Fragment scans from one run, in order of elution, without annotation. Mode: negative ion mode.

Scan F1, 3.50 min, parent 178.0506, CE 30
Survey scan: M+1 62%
89.024 ... 6; 132.045 ... 3; 134.039 ... 4; 134.061 ... 100; 134.988 ... 3;
178.050 ... 87

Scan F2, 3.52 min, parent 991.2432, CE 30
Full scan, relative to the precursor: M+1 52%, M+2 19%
143.046 ... 3; 160.007 ... 3; 239.067 ... 2; 296.088 ... 12; 314.099 ... 14;
330.076 ... 6; 348.086 ... 100; 349.088 ... 3

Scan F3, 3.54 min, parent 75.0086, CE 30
72.993 ... 2; 75.009 ... 100

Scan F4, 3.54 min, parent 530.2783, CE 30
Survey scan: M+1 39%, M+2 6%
58.921 ... 4; 230.959 ... 1; 231.962 ... 1; 530.278 ... 100

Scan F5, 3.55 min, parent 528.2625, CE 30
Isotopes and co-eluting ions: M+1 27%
80.965 ... 1; 230.959 ... 4; 274.948 ... 1; 485.016 ... 1; 528.262 ... 100

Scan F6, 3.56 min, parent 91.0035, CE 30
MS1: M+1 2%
44.998 ... 100

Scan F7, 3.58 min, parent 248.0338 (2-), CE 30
57.035 ... 3; 59.014 ... 14; 71.014 ... 4; 75.009 ... 11; 79.957 ... 7;
80.965 ... 6; 85.029 ... 14; 87.009 ... 4; 89.024 ... 4; 95.014 ... 3;
99.009 ... 7; 113.024 ... 12; 115.003 ... 2; 117.019 ... 5; 121.029 ... 3;
129.019 ... 3; 160.018 ... 40; 160.519 ... 7; 241.086 ... 13; 321.043 ... 100;
322.046 ... 16

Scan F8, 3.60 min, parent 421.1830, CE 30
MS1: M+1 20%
80.965 ... 4; 115.027 ... 2; 128.035 ... 3; 241.118 ... 2; 269.151 ... 5;
307.141 ... 3; 311.197 ... 8; 312.205 ... 5; 315.136 ... 4; 315.174 ... 12;
343.169 ... 2; 357.126 ... 2; 357.184 ... 100; 358.187 ... 3; 379.173 ... 2;
406.158 ... 10; 421.177 ... 48

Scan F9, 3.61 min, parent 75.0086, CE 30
72.993 ... 1; 75.009 ... 100

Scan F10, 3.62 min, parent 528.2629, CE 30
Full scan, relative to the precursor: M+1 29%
113.024 ... 1; 351.054 ... 1; 351.216 ... 1; 352.058 ... 2; 352.219 ... 1;
528.261 ... 100

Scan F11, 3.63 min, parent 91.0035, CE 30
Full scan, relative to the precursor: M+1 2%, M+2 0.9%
44.998 ... 100

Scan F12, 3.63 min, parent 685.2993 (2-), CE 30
147.293 ... 4; 161.046 ... 6; 179.057 ... 5; 221.067 ... 8; 227.316 ... 3;
494.243 ... 11; 494.747 ... 4; 560.264 ... 56; 560.763 ... 34; 593.267 ... 4;
632.285 ... 11; 632.788 ... 8; 641.291 ... 47; 641.792 ... 27; 923.453 ... 4;
989.495 ... 23; 990.499 ... 9; 1103.517 ... 9; 1104.532 ... 7; 1121.535 ... 18;
1122.519 ... 6; 1163.559 ... 5; 1265.578 ... 18; 1266.584 ... 10; 1283.576 ... 4;
1325.597 ... 100; 1326.603 ... 60; 1327.612 ... 7

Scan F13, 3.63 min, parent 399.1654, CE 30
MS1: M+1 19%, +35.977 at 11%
59.014 ... 34; 64.930 ... 9; 71.014 ... 28; 72.993 ... 29; 75.009 ... 56;
80.965 ... 24; 85.030 ... 25; 87.009 ... 13; 89.024 ... 22; 101.024 ... 17;
103.004 ... 27; 113.024 ... 100; 114.056 ... 18; 131.034 ... 25; 133.013 ... 17;
175.025 ... 31; 193.035 ... 87; 205.123 ... 32; 363.181 ... 15; 381.149 ... 14

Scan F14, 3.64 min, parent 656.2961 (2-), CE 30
159.029 ... 3; 161.045 ... 13; 179.056 ... 4; 221.066 ... 5; 263.076 ... 2;
552.267 ... 30; 552.768 ... 15; 633.293 ... 35; 633.794 ... 22; 925.477 ... 2;
973.499 ... 15; 974.501 ... 7; 1087.531 ... 9; 1088.533 ... 5; 1105.540 ... 100;
1106.543 ... 52; 1107.543 ... 4; 1267.594 ... 13; 1268.596 ... 8

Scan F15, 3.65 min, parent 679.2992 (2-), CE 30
159.031 ... 5; 161.045 ... 15; 179.055 ... 4; 237.080 ... 3; 273.125 ... 4;
317.114 ... 7; 335.124 ... 22; 345.972 ... 3; 486.248 ... 4; 552.268 ... 42;
552.766 ... 27; 633.293 ... 87; 633.795 ... 60; 634.293 ... 6; 973.500 ... 10;
974.498 ... 4; 1087.536 ... 8; 1088.533 ... 4; 1105.539 ... 100; 1106.545 ... 57;
1107.546 ... 7; 1257.361 ... 3; 1267.594 ... 18; 1268.596 ... 14; 1269.593 ... 5

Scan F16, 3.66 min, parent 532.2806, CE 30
59.032 ... 1; 389.180 ... 1; 431.191 ... 1; 532.280 ... 100

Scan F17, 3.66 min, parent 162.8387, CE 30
59.014 ... 1; 91.055 ... 6; 109.143 ... 1; 119.050 ... 1; 162.839 ... 100

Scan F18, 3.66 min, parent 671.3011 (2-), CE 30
159.030 ... 3; 161.045 ... 13; 544.269 ... 36; 544.770 ... 19; 545.268 ... 2;
625.296 ... 92; 625.797 ... 61; 626.298 ... 7; 925.477 ... 3; 957.502 ... 9;
958.506 ... 4; 1071.534 ... 9; 1072.534 ... 4; 1089.546 ... 100; 1090.548 ... 53;
1091.553 ... 7; 1251.596 ... 18; 1252.599 ... 12; 1267.582 ... 2; 1296.583 ... 2

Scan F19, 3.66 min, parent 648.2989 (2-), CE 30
143.035 ... 2; 159.029 ... 3; 161.045 ... 11; 190.051 ... 2; 544.269 ... 28;
544.771 ... 13; 625.295 ... 36; 625.797 ... 20; 626.300 ... 2; 925.475 ... 2;
957.506 ... 14; 958.508 ... 7; 1071.530 ... 8; 1072.542 ... 4; 1089.546 ... 100;
1090.549 ... 49; 1091.545 ... 4; 1251.599 ... 14; 1252.599 ... 9

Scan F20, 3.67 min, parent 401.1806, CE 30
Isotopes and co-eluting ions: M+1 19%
59.013 ... 4; 71.014 ... 5; 75.009 ... 13; 79.957 ... 3; 80.965 ... 4;
85.029 ... 8; 87.009 ... 3; 89.024 ... 2; 99.008 ... 1; 101.024 ... 2;
109.065 ... 2; 113.024 ... 14; 115.039 ... 2; 129.019 ... 2; 145.160 ... 1;
156.195 ... 1; 157.014 ... 1; 175.025 ... 2; 193.035 ... 3; 207.138 ... 3;
221.116 ... 2; 225.147 ... 2; 235.740 ... 1; 248.062 ... 1; 314.051 ... 2;
358.172 ... 2; 371.193 ... 1; 401.177 ... 100

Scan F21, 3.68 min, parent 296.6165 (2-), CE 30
79.957 ... 2; 80.965 ... 4; 96.960 ... 4; 101.024 ... 1; 150.160 ... 1;
235.134 ... 1; 296.616 ... 100; 496.272 ... 3; 511.258 ... 2; 512.256 ... 1

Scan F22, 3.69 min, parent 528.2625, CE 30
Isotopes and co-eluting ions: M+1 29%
528.051 ... 1; 528.094 ... 1; 528.262 ... 100; 528.428 ... 1; 528.470 ... 1

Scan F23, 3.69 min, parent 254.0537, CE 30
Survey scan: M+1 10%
80.965 ... 1; 147.081 ... 1; 165.092 ... 1; 191.108 ... 1; 192.112 ... 1;
209.118 ... 1; 210.122 ... 1; 254.053 ... 100

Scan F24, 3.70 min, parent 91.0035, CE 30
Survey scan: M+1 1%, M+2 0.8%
44.998 ... 100

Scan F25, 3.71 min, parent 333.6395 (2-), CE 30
78.959 ... 3; 79.957 ... 1; 80.965 ... 4; 93.107 ... 1; 129.019 ... 1;
144.723 ... 1; 152.996 ... 4; 153.864 ... 1; 171.006 ... 2; 177.034 ... 1;
186.125 ... 1; 199.969 ... 2; 203.083 ... 1; 227.301 ... 1; 296.112 ... 1;
296.621 ... 6; 297.123 ... 2; 333.639 ... 100; 496.272 ... 3; 497.275 ... 1;
514.283 ... 6; 515.283 ... 1

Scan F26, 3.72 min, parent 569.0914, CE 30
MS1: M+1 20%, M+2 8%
80.965 ... 3; 85.029 ... 2; 113.024 ... 9; 175.025 ... 4; 211.082 ... 2;
241.094 ... 13; 253.025 ... 2; 253.050 ... 100; 254.054 ... 3; 283.061 ... 10;
313.108 ... 17; 393.064 ... 24; 489.138 ... 18

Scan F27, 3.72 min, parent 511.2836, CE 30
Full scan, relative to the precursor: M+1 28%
56.916 ... 1; 56.920 ... 6; 80.965 ... 2; 113.024 ... 2; 120.012 ... 1;
152.995 ... 1; 175.025 ... 1; 193.035 ... 1; 206.046 ... 2; 248.057 ... 1;
290.183 ... 1; 335.017 ... 1; 335.118 ... 1; 335.226 ... 1; 438.039 ... 1;
511.283 ... 100

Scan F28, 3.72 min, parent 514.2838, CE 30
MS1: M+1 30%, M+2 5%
338.040 ... 1; 514.280 ... 100

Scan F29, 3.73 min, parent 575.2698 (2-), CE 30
131.035 ... 4; 159.029 ... 3; 161.045 ... 11; 471.240 ... 26; 471.742 ... 11;
552.267 ... 35; 552.768 ... 18; 811.446 ... 11; 812.448 ... 4; 925.479 ... 7;
926.481 ... 3; 943.488 ... 100; 944.491 ... 45; 945.489 ... 2; 1105.541 ... 21;
1106.544 ... 11

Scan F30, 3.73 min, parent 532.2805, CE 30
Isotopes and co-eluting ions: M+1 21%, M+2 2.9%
59.032 ... 1; 532.279 ... 100

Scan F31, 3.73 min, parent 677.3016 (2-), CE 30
145.517 ... 4; 145.629 ... 3; 161.045 ... 3; 179.056 ... 4; 221.066 ... 7;
263.076 ... 3; 552.267 ... 9; 552.769 ... 5; 633.292 ... 10; 633.795 ... 6;
967.486 ... 3; 973.499 ... 8; 974.505 ... 3; 1087.527 ... 3; 1105.539 ... 10;
1106.544 ... 5; 1205.596 ... 3; 1249.582 ... 10; 1250.583 ... 6; 1267.594 ... 3;
1291.593 ... 4; 1292.601 ... 3; 1309.603 ... 100; 1310.606 ... 63; 1311.599 ... 6

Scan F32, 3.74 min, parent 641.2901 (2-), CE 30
221.065 ... 2; 227.319 ... 2; 312.133 ... 3; 486.247 ... 3; 543.261 ... 3;
552.154 ... 2; 552.267 ... 100; 552.768 ... 54; 553.272 ... 3; 618.290 ... 4;
618.789 ... 2; 973.499 ... 48; 974.501 ... 23; 1105.537 ... 2; 1237.583 ... 23;
1238.582 ... 15

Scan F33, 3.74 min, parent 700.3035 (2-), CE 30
145.516 ... 3; 145.627 ... 2; 179.056 ... 3; 187.007 ... 4; 221.067 ... 4;
227.305 ... 2; 269.046 ... 6; 486.250 ... 2; 552.266 ... 23; 552.772 ... 12;
624.287 ... 7; 624.790 ... 3; 633.292 ... 21; 633.795 ... 20; 654.295 ... 10;
654.797 ... 4; 973.486 ... 10; 974.504 ... 4; 1087.520 ... 3; 1105.546 ... 10;
1106.538 ... 4; 1147.562 ... 3; 1249.594 ... 12; 1250.582 ... 9; 1291.604 ... 3;
1309.604 ... 100; 1310.606 ... 64; 1311.613 ... 9

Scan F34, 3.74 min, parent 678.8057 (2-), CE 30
145.740 ... 4; 161.045 ... 3; 179.056 ... 4; 221.066 ... 7; 263.077 ... 2;
552.769 ... 4; 553.270 ... 7; 586.193 ... 5; 633.796 ... 4; 634.296 ... 9;
634.799 ... 3; 974.507 ... 5; 975.505 ... 5; 1089.535 ... 3; 1106.542 ... 7;
1107.548 ... 8; 1108.551 ... 3; 1207.607 ... 3; 1250.586 ... 6; 1251.588 ... 10;
1252.584 ... 4; 1269.591 ... 2; 1293.610 ... 5; 1309.603 ... 2; 1310.606 ... 41;
1311.610 ... 100; 1312.611 ... 34; 1313.611 ... 8

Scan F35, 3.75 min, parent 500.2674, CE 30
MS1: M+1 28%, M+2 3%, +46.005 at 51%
500.074 ... 1; 500.267 ... 100; 500.422 ... 1; 500.459 ... 1

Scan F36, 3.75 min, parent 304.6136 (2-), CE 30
74.025 ... 1; 79.957 ... 2; 80.965 ... 22; 96.960 ... 5; 116.035 ... 1;
136.077 ... 1; 205.123 ... 1; 223.133 ... 30; 225.113 ... 1; 304.614 ... 100;
512.268 ... 3; 513.273 ... 1

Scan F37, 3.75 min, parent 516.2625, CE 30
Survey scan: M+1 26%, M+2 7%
122.976 ... 100; 498.253 ... 12

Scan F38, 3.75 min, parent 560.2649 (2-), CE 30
131.035 ... 3; 159.029 ... 3; 161.045 ... 11; 456.235 ... 24; 456.737 ... 11;
537.262 ... 34; 537.763 ... 19; 542.243 ... 2; 781.435 ... 10; 782.440 ... 3;
895.467 ... 5; 896.470 ... 2; 913.477 ... 100; 914.482 ... 44; 915.486 ... 2;
1075.531 ... 23; 1076.533 ... 13

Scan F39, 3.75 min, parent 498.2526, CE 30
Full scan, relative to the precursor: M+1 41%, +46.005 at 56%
80.965 ... 1; 113.024 ... 1; 171.007 ... 1; 321.043 ... 1; 322.048 ... 3;
323.042 ... 1; 418.121 ... 1; 498.252 ... 100

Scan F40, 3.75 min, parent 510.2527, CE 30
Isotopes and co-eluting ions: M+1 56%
113.025 ... 1; 120.012 ... 1; 152.996 ... 1; 175.024 ... 1; 335.222 ... 1;
510.252 ... 100

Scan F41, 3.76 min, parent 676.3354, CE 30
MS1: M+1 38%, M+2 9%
85.029 ... 1; 89.024 ... 1; 101.024 ... 2; 113.024 ... 2; 131.035 ... 1;
161.045 ... 1; 179.055 ... 1; 221.066 ... 2; 552.267 ... 2; 633.293 ... 1;
676.333 ... 100

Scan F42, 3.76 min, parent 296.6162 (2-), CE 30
79.957 ... 1; 80.965 ... 2; 96.960 ... 4; 260.057 ... 1; 296.616 ... 100;
496.271 ... 3; 497.275 ... 1; 511.254 ... 1; 512.264 ... 1

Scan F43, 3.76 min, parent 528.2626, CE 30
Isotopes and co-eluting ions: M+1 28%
527.251 ... 1; 528.052 ... 1; 528.094 ... 1; 528.261 ... 100; 528.429 ... 1;
528.471 ... 1

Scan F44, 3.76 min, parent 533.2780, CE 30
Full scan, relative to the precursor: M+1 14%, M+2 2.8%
532.280 ... 39; 533.066 ... 1; 533.280 ... 100; 533.493 ... 1

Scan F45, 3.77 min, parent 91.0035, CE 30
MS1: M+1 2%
44.998 ... 100

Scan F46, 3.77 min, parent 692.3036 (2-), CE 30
143.739 ... 5; 143.850 ... 2; 227.304 ... 2; 544.269 ... 9; 544.771 ... 4;
565.272 ... 2; 616.294 ... 5; 616.792 ... 3; 625.294 ... 17; 625.798 ... 10;
957.500 ... 8; 958.514 ... 3; 1071.534 ... 4; 1089.548 ... 9; 1090.547 ... 5;
1233.581 ... 13; 1234.590 ... 10; 1275.592 ... 3; 1293.610 ... 100; 1294.613 ... 65;
1295.614 ... 6

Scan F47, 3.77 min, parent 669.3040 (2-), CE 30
143.035 ... 3; 143.739 ... 4; 143.851 ... 3; 163.061 ... 2; 205.071 ... 3;
363.181 ... 7; 544.270 ... 9; 544.775 ... 4; 625.295 ... 11; 625.798 ... 6;
957.504 ... 10; 958.507 ... 4; 967.475 ... 2; 1071.537 ... 4; 1072.533 ... 2;
1089.550 ... 11; 1090.549 ... 6; 1189.579 ... 2; 1233.588 ... 14; 1234.589 ... 9;
1251.605 ... 2; 1275.594 ... 3; 1276.600 ... 2; 1293.609 ... 100; 1294.613 ... 64;
1295.610 ... 10

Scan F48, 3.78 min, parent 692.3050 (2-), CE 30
143.739 ... 5; 143.850 ... 2; 161.045 ... 3; 544.269 ... 17; 544.772 ... 8;
565.268 ... 3; 616.291 ... 8; 616.793 ... 5; 625.295 ... 32; 625.798 ... 18;
957.503 ... 14; 958.500 ... 6; 1071.537 ... 5; 1089.544 ... 16; 1090.552 ... 8;
1189.598 ... 2; 1233.589 ... 23; 1234.591 ... 15; 1275.604 ... 3; 1293.609 ... 100;
1294.612 ... 60; 1295.605 ... 7

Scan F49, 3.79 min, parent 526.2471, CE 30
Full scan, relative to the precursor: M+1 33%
113.024 ... 1; 152.995 ... 2; 351.054 ... 1; 438.269 ... 1; 508.236 ... 1;
526.246 ... 100

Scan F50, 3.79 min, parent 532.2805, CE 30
80.965 ... 1; 85.029 ... 1; 113.024 ... 2; 151.040 ... 1; 357.134 ... 1;
532.280 ... 100

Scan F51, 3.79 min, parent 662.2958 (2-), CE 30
142.181 ... 4; 142.293 ... 3; 143.035 ... 3; 152.996 ... 3; 171.007 ... 4;
471.241 ... 4; 537.260 ... 16; 537.765 ... 8; 589.154 ... 5; 590.163 ... 3;
618.286 ... 17; 618.793 ... 12; 619.290 ... 3; 625.135 ... 8; 626.131 ... 12;
627.129 ... 16; 943.492 ... 13; 944.490 ... 7; 1057.520 ... 5; 1058.519 ... 4;
1075.521 ... 15; 1076.525 ... 6; 1219.571 ... 16; 1220.582 ... 9; 1261.586 ... 4;
1279.594 ... 100; 1280.596 ... 62; 1281.608 ... 11

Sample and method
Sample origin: Mus musculus
Acquired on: Thermo Orbitrap Exploris 120
Sample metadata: strain: C57BL/6J; dose: 24 mg/kg; treatment: sodium fluoride (gavage); extract: 80% methanol-water; material: ileal contents; time: 8 weeks
Title: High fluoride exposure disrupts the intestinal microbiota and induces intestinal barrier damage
